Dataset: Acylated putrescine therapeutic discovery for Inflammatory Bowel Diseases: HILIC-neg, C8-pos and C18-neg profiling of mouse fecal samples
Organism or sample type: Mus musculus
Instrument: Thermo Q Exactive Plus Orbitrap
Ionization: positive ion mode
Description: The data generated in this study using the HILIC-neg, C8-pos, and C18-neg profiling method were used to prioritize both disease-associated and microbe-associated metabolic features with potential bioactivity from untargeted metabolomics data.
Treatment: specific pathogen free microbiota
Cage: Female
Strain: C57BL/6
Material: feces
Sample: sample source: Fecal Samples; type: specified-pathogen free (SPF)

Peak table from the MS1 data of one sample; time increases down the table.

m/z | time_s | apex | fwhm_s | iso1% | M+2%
780.245 | 487 | 7.8e5 | 7 | - | -
857.959 | 487 | 5.2e5 | 7 | - | -
638.608 | 487 | 3.5e5 | 5 | - | -
963.602 | 487 | 1.5e6 | 3 | 53 | 19
779.910 | 487 | 1.4e6 | 8 | - | -
577.933 | 487 | 1.0e6 | 9 | 23 | -
722.554 | 487 | 1.0e6 | 4 | 44 | -
530.654 | 487 | 9.3e5 | 9 | - | -
740.565 | 487 | 7.3e5 | 3 | 47 | -
700.572 | 487 | 7.0e5 | 4 | 42 | -
1042.772 | 487 | 6.9e5 | 10 | 133 | -
872.300 | 487 | 4.4e5 | 9 | 114 | -
433.404 | 487 | 4.0e5 | 4 | - | -
317.269 | 487 | 3.9e5 | 5 | - | -
676.535 | 487 | 3.9e5 | 4 | - | -
857.290 | 487 | 4.6e5 | 8 | 86 | -
718.582 | 487 | 4.5e5 | 4 | 48 | -
1044.277 | 487 | 3.3e5 | 6 | - | -
594.509 | 487 | 3.2e5 | 3 | 51 | -
647.476 | 488 | 9.3e5 | 7 | - | -
648.229 | 488 | 6.7e5 | 7 | - | -
412.415 | 488 | 9.9e5 | 4 | 33 | -
299.258 | 488 | 9.7e5 | 5 | - | -
524.504 | 488 | 9.6e5 | 4 | 40 | -
637.222 | 488 | 5.8e5 | 9 | - | -
578.685 | 488 | 5.1e5 | 8 | - | -
506.493 | 488 | 4.0e5 | 4 | 39 | -
546.486 | 488 | 3.7e5 | 5 | 34 | -
706.263 | 488 | 3.6e5 | 4 | - | -
765.235 | 488 | 1.6e6 | 7 | - | -
827.939 | 488 | 9.5e5 | 8 | - | -
673.558 | 488 | 4.8e5 | 8 | 28 | -
578.184 | 489 | 1.6e6 | 9 | - | -
765.569 | 489 | 8.2e5 | 7 | - | -
842.614 | 489 | 7.3e5 | 7 | 128 | -
474.452 | 489 | 4.2e5 | 3 | 30 | -
706.513 | 489 | 4.2e5 | 4 | - | -
578.435 | 489 | 1.1e6 | 8 | - | -
455.409 | 489 | 4.2e5 | 6 | 34 | -
695.006 | 489 | 3.9e5 | 4 | - | -
751.228 | 489 | 3.7e5 | 10 | - | -
750.559 | 489 | 1.8e6 | 9 | - | -
636.720 | 489 | 1.4e6 | 8 | - | -
636.470 | 489 | 9.6e5 | 7 | 106 | -
857.625 | 489 | 7.8e5 | 7 | - | -
540.535 | 489 | 6.4e5 | 4 | 36 | -
695.257 | 489 | 4.6e5 | 8 | - | -
765.903 | 489 | 4.4e5 | 6 | - | -
532.436 | 489 | 1.3e6 | 4 | 32 | -
560.504 | 489 | 1.2e6 | 4 | 43 | -
852.559 | 490 | 9.6e5 | 4 | 46 | 13
840.560 | 490 | 3.5e5 | 3 | - | -
684.250 | 490 | 6.5e5 | 9 | - | -
567.177 | 490 | 1.1e6 | 9 | 37 | -
566.926 | 490 | 1.0e6 | 8 | 76 | -
575.503 | 490 | 7.6e5 | 5 | - | -
835.532 | 490 | 3.5e5 | 4 | 58 | -
625.714 | 491 | 1.5e6 | 8 | 51 | -
828.274 | 491 | 1.2e6 | 7 | 84 | -
625.463 | 491 | 1.0e6 | 8 | 119 | -
554.479 | 491 | 7.6e5 | 4 | 43 | -
857.515 | 491 | 3.5e5 | 3 | 39 | -
750.894 | 491 | 9.2e5 | 8 | - | -
906.323 | 491 | 3.7e5 | 6 | - | -
735.884 | 491 | 1.9e6 | 10 | - | -
677.507 | 491 | 1.9e6 | 4 | 46 | -
614.707 | 491 | 1.6e6 | 8 | 38 | -
614.457 | 491 | 1.2e6 | 8 | - | -
472.436 | 491 | 8.8e5 | 5 | 38 | -
555.920 | 491 | 8.2e5 | 8 | - | -
814.267 | 491 | 6.6e5 | 7 | - | -
891.313 | 491 | 3.5e5 | 6 | - | -
1093.806 | 491 | 3.5e5 | 7 | - | -
828.943 | 492 | 4.9e5 | 7 | - | -
556.672 | 492 | 3.7e5 | 6 | - | -
441.394 | 492 | 3.7e5 | 5 | - | -
485.358 | 492 | 3.5e5 | 5 | - | -
672.554 | 493 | 1.2e6 | 8 | - | -
707.541 | 493 | 1.0e6 | 4 | - | -
1094.308 | 493 | 4.5e5 | 9 | 73 | -
798.588 | 493 | 1.2e6 | 9 | - | -
614.958 | 493 | 1.1e6 | 9 | - | -
736.218 | 493 | 1.0e6 | 8 | - | -
490.426 | 493 | 5.0e5 | 7 | 40 | -
684.000 | 493 | 4.5e5 | 7 | 132 | -
652.551 | 493 | 3.6e5 | 4 | 48 | -
536.166 | 493 | 1.6e6 | 3 | 47 | 28
584.501 | 493 | 1.6e6 | 4 | 38 | -
813.264 | 493 | 1.1e6 | 8 | 177 | -
673.244 | 493 | 9.7e5 | 7 | 45 | -
556.171 | 493 | 9.1e5 | 10 | - | -
852.765 | 493 | 8.8e5 | 3 | 36 | -
604.202 | 493 | 7.4e5 | 6 | - | -
672.993 | 493 | 5.8e5 | 9 | 28 | -
718.538 | 493 | 4.6e5 | 10 | 38 | -
799.926 | 493 | 4.5e5 | 2 | - | -
762.608 | 493 | 4.1e5 | 5 | 49 | -
453.349 | 493 | 4.1e5 | 5 | 37 | -
752.728 | 493 | 4.1e5 | 3 | 64 | -
489.391 | 493 | 4.0e5 | 5 | - | -
891.647 | 493 | 3.9e5 | 6 | - | -
736.552 | 493 | 3.6e5 | 8 | - | -
721.542 | 493 | 1.4e6 | 10 | - | -
799.257 | 493 | 1.3e6 | 9 | - | -
544.509 | 493 | 1.3e6 | 3 | 43 | 12
876.638 | 493 | 4.4e5 | 8 | - | -
429.409 | 494 | 1.2e6 | 5 | 34 | -
829.780 | 494 | 1.1e6 | 3 | 66 | 22
662.739 | 494 | 5.3e5 | 5 | - | -
545.666 | 494 | 4.2e5 | 7 | - | -
851.762 | 494 | 1.4e6 | 3 | - | -
417.400 | 494 | 7.8e5 | 4 | - | -
673.495 | 494 | 7.2e5 | 6 | - | -
662.989 | 494 | 3.2e5 | 8 | - | -
556.422 | 494 | 8.3e5 | 9 | - | -
446.436 | 494 | 8.0e5 | 4 | - | -
780.553 | 494 | 7.7e5 | 6 | - | -
799.591 | 494 | 7.4e5 | 7 | - | -
877.306 | 494 | 4.7e5 | 7 | - | -
798.923 | 495 | 1.7e6 | 9 | - | -
603.450 | 495 | 1.1e6 | 9 | 102 | -
1072.295 | 495 | 7.4e5 | 9 | 79 | -
721.877 | 495 | 6.3e5 | 8 | - | -
725.557 | 495 | 5.5e5 | 4 | 55 | -
726.505 | 495 | 4.0e5 | 4 | - | -
603.701 | 495 | 1.6e6 | 8 | - | -
545.164 | 495 | 1.3e6 | 7 | - | -
651.231 | 495 | 1.3e6 | 8 | - | -
544.913 | 495 | 1.2e6 | 9 | 77 | -
662.237 | 495 | 1.1e6 | 8 | - | -
650.980 | 495 | 9.2e5 | 8 | 119 | -
661.987 | 495 | 6.9e5 | 8 | 130 | -
725.518 | 495 | 4.7e5 | 7 | - | -
530.478 | 495 | 4.2e5 | 7 | - | -
876.972 | 495 | 4.9e5 | 8 | - | -
679.491 | 495 | 4.0e5 | 4 | - | -
785.251 | 495 | 3.3e5 | 6 | - | -
1099.622 | 496 | 4.3e5 | 5 | - | -
709.767 | 496 | 3.4e5 | 6 | - | -
862.296 | 496 | 7.1e5 | 7 | 82 | -
781.557 | 496 | 3.9e5 | 6 | - | -
630.509 | 496 | 1.6e6 | 3 | 44 | -
592.694 | 496 | 1.4e6 | 8 | 42 | -
592.443 | 496 | 1.2e6 | 8 | 28 | -
305.137 | 496 | 9.3e5 | 3 | 20 | -
784.916 | 496 | 7.9e5 | 7 | - | -
672.578 | 496 | 7.1e5 | 3 | - | -
677.533 | 496 | 1.2e6 | 4 | 46 | -
744.554 | 496 | 1.1e6 | 3 | 46 | -
635.465 | 496 | 8.0e5 | 4 | - | -
604.528 | 496 | 5.1e5 | 4 | 40 | -
578.442 | 497 | 1.6e6 | 3 | 37 | 7
582.546 | 497 | 1.1e6 | 3 | 39 | 10
847.956 | 497 | 7.0e5 | 7 | - | -
1071.793 | 497 | 7.0e5 | 9 | - | -
847.287 | 497 | 6.7e5 | 7 | - | -
605.453 | 497 | 4.7e5 | 4 | 42 | -
861.962 | 497 | 4.4e5 | 6 | 73 | -
526.520 | 497 | 3.6e5 | 5 | 38 | -
407.320 | 497 | 3.4e5 | 4 | - | -
640.224 | 497 | 1.4e6 | 7 | 48 | -
783.913 | 497 | 1.4e6 | 9 | 134 | -
639.973 | 497 | 1.1e6 | 7 | - | -
592.945 | 497 | 1.0e6 | 8 | - | -
810.549 | 497 | 8.4e5 | 5 | 44 | 14
724.570 | 497 | 7.3e5 | 4 | 34 | -
512.447 | 497 | 6.4e5 | 3 | - | -
651.732 | 497 | 5.3e5 | 7 | - | -
768.554 | 497 | 4.2e5 | 3 | - | -
581.688 | 497 | 1.4e6 | 8 | 38 | -
702.588 | 497 | 5.5e5 | 4 | - | -
698.761 | 497 | 4.1e5 | 9 | - | -
770.576 | 497 | 3.6e5 | 6 | - | -
581.939 | 498 | 1.2e6 | 9 | - | -
847.621 | 498 | 1.1e6 | 6 | - | -
833.280 | 498 | 8.6e5 | 9 | - | -
934.646 | 498 | 6.6e5 | 3 | 52 | 16
446.457 | 498 | 4.2e5 | 4 | 34 | -
769.907 | 498 | 1.4e6 | 9 | - | -
640.475 | 498 | 1.2e6 | 8 | - | -
848.290 | 498 | 4.4e5 | 7 | - | -
640.976 | 498 | 3.4e5 | 7 | - | -
939.602 | 498 | 6.8e5 | 4 | 64 | -
536.504 | 498 | 4.5e5 | 4 | 38 | -
769.238 | 498 | 1.8e6 | 9 | 46 | -
237.075 | 498 | 1.0e6 | 33 | - | -
832.611 | 498 | 8.1e5 | 9 | 67 | -
451.412 | 498 | 7.5e5 | 4 | 28 | -
581.436 | 499 | 1.9e6 | 7 | 36 | -
748.570 | 499 | 3.7e5 | 3 | 39 | -
688.255 | 499 | 3.2e5 | 6 | - | -
754.562 | 499 | 1.8e6 | 10 | 134 | -
629.469 | 499 | 1.1e6 | 8 | - | -
818.604 | 499 | 1.0e6 | 9 | - | -
550.417 | 499 | 7.8e5 | 4 | - | -
629.719 | 499 | 6.9e5 | 7 | - | -
688.005 | 499 | 5.8e5 | 6 | - | -
698.510 | 499 | 3.3e5 | 7 | 127 | -
570.430 | 500 | 9.3e5 | 9 | 88 | -
570.681 | 500 | 1.2e6 | 9 | 41 | -
